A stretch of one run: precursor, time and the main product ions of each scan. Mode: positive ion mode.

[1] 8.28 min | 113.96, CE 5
{"ions": [[52.85,42],[57.80,100],[63.59,30],[68.70,46],[72.42,40],[72.94,28],[73.13,45],[77.28,25],[77.66,27],[94.32,26],[96.95,28],[97.56,20],[99.74,48]]}

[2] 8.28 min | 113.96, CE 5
{"ions": [[53.59,7],[67.25,21],[88.48,6],[93.24,100]]}

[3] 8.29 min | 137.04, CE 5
{"ions": [[54.09,17],[55.54,33],[55.97,19],[60.70,44],[64.08,59],[70.54,55],[72.22,20],[75.54,39],[78.36,100],[80.86,21],[93.98,19],[96.96,17],[98.96,64],[99.16,19],[99.60,48],[102.74,60],[106.14,44],[114.87,56],[119.04,26],[122.40,38],[126.30,26],[126.72,38],[130.83,17],[133.91,55],[137.04,26],[137.04,37]]}

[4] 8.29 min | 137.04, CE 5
{"ions": [[56.36,38],[56.54,64],[56.96,49],[76.33,31],[97.97,51],[98.97,100],[111.00,64],[134.29,42],[137.04,91]]}

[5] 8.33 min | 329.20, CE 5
{"ions": [[62.84,26],[63.96,10],[88.22,17],[90.67,28],[95.52,50],[97.00,13],[102.23,71],[104.61,13],[104.96,32],[112.66,39],[125.64,42],[126.09,21],[128.69,23],[135.17,23],[137.09,17],[150.58,11],[152.99,10],[156.96,26],[161.11,8],[166.11,11],[175.71,14],[181.61,15],[187.20,37],[190.10,9],[204.32,14],[230.86,9],[242.14,10],[243.83,17],[260.47,23],[265.82,7],[291.27,13],[299.59,10],[301.16,100],[309.51,37],[322.36,11],[329.20,72]]}

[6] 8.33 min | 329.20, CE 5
{"ions": [[95.37,11],[98.30,21],[103.05,5],[107.61,6],[109.42,17],[128.95,5],[158.78,6],[161.04,17],[163.83,9],[191.58,6],[202.87,8],[213.07,5],[247.12,6],[269.43,10],[295.02,9],[297.87,6],[299.85,6],[315.80,39],[329.20,100]]}

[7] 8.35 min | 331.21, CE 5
{"ions": [[54.30,30],[63.18,16],[81.61,46],[92.21,28],[109.67,22],[111.64,16],[143.21,51],[147.85,29],[155.75,16],[156.81,50],[157.00,26],[158.27,15],[162.18,19],[166.37,92],[176.27,38],[187.67,22],[195.01,19],[214.09,31],[224.33,42],[234.17,35],[242.93,50],[243.89,16],[248.98,34],[251.83,24],[260.61,29],[268.97,20],[281.01,39],[286.93,27],[290.86,21],[292.80,23],[299.95,35],[309.17,30],[319.32,44],[321.25,62],[331.21,100],[331.22,58]]}

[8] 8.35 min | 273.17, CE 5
{"ions": [[59.02,14],[95.97,10],[105.88,9],[122.66,8],[123.95,100],[134.46,10],[136.97,16],[171.12,14],[201.11,9],[201.89,15],[208.05,8],[211.34,8],[214.92,12],[226.76,9],[235.04,16],[235.05,31],[238.41,8],[250.79,11],[251.79,14],[273.17,26],[273.18,10]]}

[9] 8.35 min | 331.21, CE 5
{"ions": [[102.45,30],[176.02,32],[191.14,17],[207.07,28],[217.13,20],[227.20,15],[282.72,24],[331.06,33],[331.22,100]]}

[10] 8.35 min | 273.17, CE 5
{"ions": [[67.44,58],[166.16,52],[171.87,58],[179.34,61],[214.34,64],[253.06,100],[259.88,58]]}

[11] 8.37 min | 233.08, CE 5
{"ions": [[57.80,29],[61.02,63],[64.03,46],[65.14,30],[67.40,51],[82.97,100],[84.47,39],[96.12,36],[106.22,49],[107.08,25],[114.00,46],[116.31,67],[139.51,43],[145.39,51],[152.88,31],[157.21,66],[158.89,26],[165.37,66],[173.26,31],[177.16,67],[181.37,52],[183.78,38],[191.66,28],[192.17,34],[192.31,51],[192.96,90],[193.91,38],[194.03,31],[199.21,23],[204.33,71],[220.44,23],[226.76,71]]}

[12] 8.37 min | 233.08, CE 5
{"ions": [[57.23,14],[58.76,11],[83.96,18],[91.92,23],[105.33,21],[120.46,14],[129.96,10],[152.92,34],[173.06,20],[174.86,26],[175.92,14],[191.15,25],[196.00,14],[208.79,12],[216.87,31],[222.24,14],[225.73,13],[228.44,100],[228.60,16],[233.08,21],[233.08,28],[233.10,18],[233.42,18]]}

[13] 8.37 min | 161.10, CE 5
{"ions": [[63.38,25],[65.81,31],[76.20,34],[80.21,55],[82.24,24],[84.77,29],[86.75,100],[89.99,30],[91.85,26],[92.15,34],[109.60,36],[112.74,21],[119.05,23],[120.18,85],[121.31,77],[123.05,29],[123.97,26],[134.07,53],[134.67,21],[144.21,24],[144.77,30],[145.12,23],[161.10,36],[161.10,27]]}

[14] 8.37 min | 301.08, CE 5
{"ions": [[55.41,15],[84.82,19],[107.64,62],[146.92,27],[157.44,14],[167.81,24],[178.48,15],[194.74,28],[220.53,25],[226.02,45],[229.91,96],[230.93,73],[234.20,34],[238.32,19],[252.70,30],[257.01,32],[258.51,35],[259.24,100],[268.76,14],[276.82,68],[281.70,15],[285.17,23],[296.02,16],[301.08,97]]}

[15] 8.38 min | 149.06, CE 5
{"ions": [[50.18,36],[105.03,36],[130.04,43],[149.06,100]]}

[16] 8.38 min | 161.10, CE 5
{"ions": [[78.92,19],[101.62,22],[133.07,38],[161.10,100]]}

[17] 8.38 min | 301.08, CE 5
{"ions": [[102.04,66],[214.87,66],[244.10,100],[283.04,43],[288.31,43]]}

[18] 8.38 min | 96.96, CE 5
{"ions": [[54.24,100]]}

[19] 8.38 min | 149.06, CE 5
{"ions": [[101.69,13],[105.04,35],[149.06,100]]}

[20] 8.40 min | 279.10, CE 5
{"ions": [[58.71,3],[88.31,23],[89.08,5],[109.67,17],[113.97,5],[123.18,4],[134.09,9],[148.67,4],[173.64,4],[177.10,6],[191.86,6],[194.46,3],[198.52,6],[201.05,37],[202.05,4],[203.05,3],[216.13,3],[227.68,4],[227.81,3],[235.05,5],[237.49,3],[239.74,3],[246.96,3],[247.29,10],[251.90,4],[253.58,4],[255.52,3],[257.62,4],[263.23,4],[263.42,8],[264.08,3],[264.27,4],[266.03,7],[276.89,6],[277.29,5],[279.10,100]]}

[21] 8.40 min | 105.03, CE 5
{"ions": [[53.04,100],[56.69,86],[69.36,62],[94.43,62]]}

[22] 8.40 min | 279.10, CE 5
{"ions": [[51.92,3],[57.47,3],[85.67,2],[95.00,4],[127.99,3],[173.06,4],[173.09,2],[174.18,5],[176.97,5],[190.86,6],[201.04,11],[201.05,30],[202.05,3],[202.05,5],[216.87,2],[217.03,2],[223.48,3],[235.06,3],[238.89,5],[244.84,3],[275.01,7],[275.88,4],[279.10,100]]}

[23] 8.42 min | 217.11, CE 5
{"ions": [[55.62,35],[58.09,85],[59.19,35],[59.40,44],[64.49,72],[75.97,51],[76.12,47],[80.06,69],[81.07,42],[88.58,28],[89.63,27],[94.83,35],[97.36,26],[105.11,54],[107.77,60],[109.89,22],[118.91,22],[120.25,44],[130.93,38],[132.43,36],[135.19,66],[150.53,26],[151.94,49],[152.01,100],[154.13,21],[159.12,32],[167.11,20],[168.40,26],[176.93,28],[183.20,20],[184.13,33],[187.85,92],[192.79,47],[194.60,65],[202.03,69],[217.11,25]]}

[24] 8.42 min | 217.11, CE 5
{"ions": [[83.05,58],[116.43,55],[118.51,67],[124.96,48],[125.02,73],[155.07,100],[161.14,73],[162.67,67],[174.16,52]]}

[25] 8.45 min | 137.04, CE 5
{"ions": [[52.94,23],[55.94,29],[56.19,100],[63.44,47],[70.46,29],[70.57,17],[74.19,43],[76.37,51],[81.42,22],[84.95,24],[92.33,45],[93.02,59],[95.29,20],[96.96,23],[96.96,31],[97.04,95],[97.62,42],[97.96,19],[110.06,43],[116.13,19],[120.64,17],[120.87,34],[122.03,52],[127.21,25],[137.04,55],[137.10,18]]}

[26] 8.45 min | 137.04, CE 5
{"ions": [[50.51,65],[86.99,100],[96.96,71],[98.96,68],[99.00,71],[114.14,93],[123.05,77],[137.04,61]]}

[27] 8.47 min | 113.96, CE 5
{"ions": [[53.65,62],[54.29,45],[56.20,18],[56.30,13],[58.33,23],[59.57,14],[66.42,13],[70.41,26],[70.84,19],[77.40,15],[80.46,23],[90.71,12],[93.13,17],[100.08,91],[100.43,30],[104.37,12],[108.80,100]]}

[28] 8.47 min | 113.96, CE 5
{"ions": [[53.41,100],[54.02,9],[55.03,11],[55.59,15],[68.06,15],[77.05,19],[87.60,11],[108.50,18],[113.97,12]]}

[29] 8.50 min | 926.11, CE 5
{"ions": [[54.16,24],[59.89,36],[157.97,51],[160.17,61],[232.41,39],[285.21,91],[338.25,78],[348.59,50],[355.35,41],[368.06,27],[372.75,26],[393.76,77],[413.41,56],[426.19,100],[444.25,32],[458.82,43],[460.10,39],[469.12,26],[473.67,80],[478.25,33],[505.98,65],[559.15,90],[568.49,51],[577.27,33],[601.45,41],[608.42,38],[640.09,26],[653.89,48],[730.15,29],[782.40,78],[803.54,57],[805.67,31],[857.50,28],[860.59,26],[883.11,50],[892.58,26]]}

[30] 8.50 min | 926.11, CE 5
{"ions": [[72.05,20],[94.85,22],[95.68,18],[145.00,26],[158.11,26],[175.68,31],[335.49,23],[400.84,39],[413.57,28],[427.68,39],[453.16,62],[471.12,39],[498.07,28],[513.12,64],[542.91,31],[548.15,55],[564.53,100],[574.02,39],[591.36,26],[607.38,100],[608.20,28],[632.03,35],[641.28,23],[652.82,24],[667.57,33],[670.27,28],[710.92,31],[771.48,51],[780.63,32],[782.57,23],[800.27,66],[803.79,59],[828.01,53],[873.53,23],[874.77,46],[915.33,20]]}

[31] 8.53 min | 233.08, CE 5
{"ions": [[63.45,9],[64.51,15],[64.92,16],[65.29,100],[73.47,16],[78.05,9],[82.89,13],[93.38,43],[99.10,34],[99.11,10],[109.01,7],[118.65,16],[122.05,26],[125.88,20],[134.68,13],[138.07,15],[143.08,10],[153.81,15],[154.86,12],[183.67,26],[185.71,13],[193.17,17],[197.10,8],[198.39,11],[198.44,25],[209.25,16],[211.31,11],[218.93,33],[220.62,10],[221.20,100],[221.73,13],[223.31,10],[225.26,12],[233.08,29],[233.40,9]]}

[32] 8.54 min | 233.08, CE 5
{"ions": [[64.82,34],[97.15,50],[129.52,19],[143.20,35],[145.80,23],[149.91,54],[178.15,39],[180.11,31],[193.09,32],[193.94,36],[196.58,24],[197.29,24],[201.21,26],[207.51,26],[208.99,53],[211.20,20],[229.12,54],[233.09,100]]}

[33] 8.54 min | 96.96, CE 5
{"ions": [[52.19,23],[54.15,100],[55.23,10],[56.19,48],[58.36,13],[60.35,30],[65.45,22],[70.13,29],[70.17,16],[70.38,25],[70.77,21],[72.68,11],[76.91,26],[79.06,18],[87.61,20],[88.56,16],[88.91,24],[92.45,13],[94.23,21]]}

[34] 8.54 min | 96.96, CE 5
{"ions": [[53.30,100],[60.41,47],[62.02,44],[77.53,47],[83.02,81],[94.21,52],[94.35,53]]}

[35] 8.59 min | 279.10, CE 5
{"ions": [[54.06,5],[56.83,4],[69.95,5],[73.22,3],[78.03,10],[79.64,6],[84.96,5],[90.03,3],[92.73,10],[99.70,2],[103.24,2],[120.18,2],[127.28,2],[146.78,10],[169.41,2],[197.64,2],[198.04,2],[199.24,2],[201.05,18],[202.05,3],[214.21,2],[219.32,2],[221.39,3],[235.05,7],[235.62,2],[236.05,3],[236.89,2],[237.06,5],[237.16,2],[239.24,2],[240.98,2],[263.26,2],[263.63,2],[265.11,3],[273.42,7],[279.10,100]]}

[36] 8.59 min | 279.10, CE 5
{"ions": [[136.00,5],[157.95,2],[158.90,1],[174.54,8],[175.11,2],[177.68,2],[197.92,4],[199.03,3],[201.05,29],[201.69,2],[202.05,4],[235.05,1],[243.69,2],[253.40,3],[261.15,4],[279.10,100],[279.22,2]]}

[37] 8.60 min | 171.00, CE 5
{"ions": [[75.78,42],[76.26,66],[92.04,53],[96.96,49],[100.36,100],[105.30,44],[109.93,33],[110.35,82],[118.11,37],[124.96,53],[130.97,100],[131.93,36],[132.20,44],[132.66,78],[151.03,53],[170.98,60]]}

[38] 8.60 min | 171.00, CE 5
{"ions": [[109.00,73],[112.96,60],[130.96,56],[131.93,53],[132.93,100]]}

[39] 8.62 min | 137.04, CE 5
{"ions": [[52.67,48],[56.92,10],[57.52,13],[62.14,100],[70.29,23],[85.15,18],[90.29,11],[93.24,10],[96.96,38],[98.96,27],[99.69,10],[117.51,10],[118.92,10],[119.33,17],[124.39,13],[136.97,35]]}

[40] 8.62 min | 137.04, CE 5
{"ions": [[89.99,15],[96.96,100],[98.96,15],[99.22,23],[100.37,16],[131.86,30],[137.04,55],[137.04,28],[137.13,14],[137.26,14]]}

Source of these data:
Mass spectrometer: Waters SYNAPT G2-S
